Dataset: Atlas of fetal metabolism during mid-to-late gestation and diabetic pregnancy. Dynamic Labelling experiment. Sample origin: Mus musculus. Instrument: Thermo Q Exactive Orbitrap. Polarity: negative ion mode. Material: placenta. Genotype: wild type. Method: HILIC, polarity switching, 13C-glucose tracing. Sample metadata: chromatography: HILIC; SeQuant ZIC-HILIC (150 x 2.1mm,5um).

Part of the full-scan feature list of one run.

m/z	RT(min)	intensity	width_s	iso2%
502.9821	13.13	3.5e4	36	-
126.0546	13.13	3.1e4	59	-
546.0684	13.13	1.6e4	29	-
374.2437	13.13	8.0e3	56	-
174.9534	13.18	3.7e4	332	-
96.9869	13.18	1.6e4	377	-
234.9204	13.18	8.8e3	39	-
156.9428	13.23	2.6e4	329	-
280.9021	13.23	1.9e4	505	-
197.9567	13.29	8.5e3	119	-
293.8978	13.34	1.3e4	175	-
220.8861	13.34	1.1e4	142	-
211.1328	13.34	8.1e3	49	-
178.0531	13.34	7.8e3	13	-
159.1013	13.34	7.0e3	33	-
155.9455	13.40	3.7e4	352	-
589.9092	13.40	1.2e4	189	-
359.8693	13.40	9.3e3	112	-
173.9561	13.45	5.4e4	346	-
221.1537	13.45	1.6e4	738	-
282.9103	13.45	1.2e4	159	-
330.9209	13.45	8.6e3	26	-
281.1498	13.45	8.3e3	42	-
341.1907	13.51	3.2e4	16	-
326.8505	13.51	8.4e3	132	-
128.0703	13.51	7.5e3	26	-
156.0765	13.56	7.5e4	23	-
341.0418	13.56	7.1e4	23	-
407.0136	13.56	5.9e4	23	-
369.1967	13.56	4.5e4	16	-
362.1468	13.56	2.9e4	23	-
447.0059	13.56	2.7e4	23	-
384.1911	13.56	2.6e4	23	-
293.0626	13.56	2.3e4	23	-
512.9772	13.56	2.3e4	23	-
391.1788	13.56	2.2e4	16	-
279.0678	13.56	2.2e4	23	-
384.1286	13.56	2.2e4	23	-
284.0709	13.56	2.1e4	23	-
315.0442	13.56	1.9e4	20	-
337.0261	13.56	1.8e4	20	-
257.0858	13.56	1.3e4	13	-
490.0926	13.56	1.2e4	13	-
251.0519	13.56	1.1e4	16	-
377.0184	13.56	1.0e4	16	-
222.0963	13.56	8.5e3	13	-
124.9900	13.56	7.1e3	66	-
174.1005	13.62	3.2e4	23	-
238.8906	13.62	2.9e4	13	-
317.0234	13.62	2.7e4	20	-
385.0316	13.62	2.0e4	23	-
211.0592	13.62	1.8e4	26	-
231.0620	13.62	1.5e4	20	-
422.9878	13.62	1.4e4	16	-
357.0159	13.62	1.2e4	16	-
424.1212	13.62	1.2e4	16	-
407.9005	13.62	1.1e4	76	-
388.8905	13.62	1.0e4	23	-
367.0211	13.62	9.5e3	16	-
116.0784	13.62	9.0e3	106	-
173.1094	13.62	7.5e3	16	-
166.0459	13.67	1.9e4	162	-
235.1329	13.67	8.4e3	46	-
183.0660	13.72	7.4e3	36	-
456.8329	13.78	1.0e4	63	-
221.0809	13.78	8.8e3	20	-
155.9580	13.78	8.0e3	20	-
440.8589	13.83	3.2e4	63	-
416.8406	13.83	2.9e4	145	-
347.9864	13.83	1.4e4	208	-
436.8423	13.83	1.3e4	69	-
361.0029	13.83	1.1e4	212	-
280.8814	13.83	1.0e4	149	-
153.0907	13.83	9.1e3	165	-
136.0390	13.83	9.0e3	72	-
144.9740	13.89	5.3e4	56	-
184.9662	13.89	3.6e4	410	-
166.9560	13.89	1.9e4	521	-
246.8970	13.89	1.5e4	53	-
250.0357	13.89	1.2e4	654	-
330.8790	13.89	9.6e3	46	-
206.9103	13.89	8.5e3	13	-
426.8574	13.89	7.9e3	33	-
200.1725	13.89	7.6e3	17	-
192.1017	13.89	7.5e3	76	-
181.0857	13.89	7.2e3	40	-
134.8932	13.94	4.2e4	59	-
237.9312	13.94	4.0e4	138	-
506.8299	13.94	1.5e4	56	-
258.9025	13.94	1.1e4	85	-
260.1284	13.94	1.1e4	422	-
272.9210	13.94	1.0e4	36	-
178.0530	13.94	9.5e3	206	-
196.9276	13.94	9.5e3	138	-
254.0752	13.94	7.6e3	30	-
116.9320	13.94	7.5e3	13	-
334.8950	14.00	1.4e5	205	-
209.0895	14.00	2.5e4	179	-
210.0797	14.00	2.3e4	43	-
246.0563	14.00	2.1e4	49	-
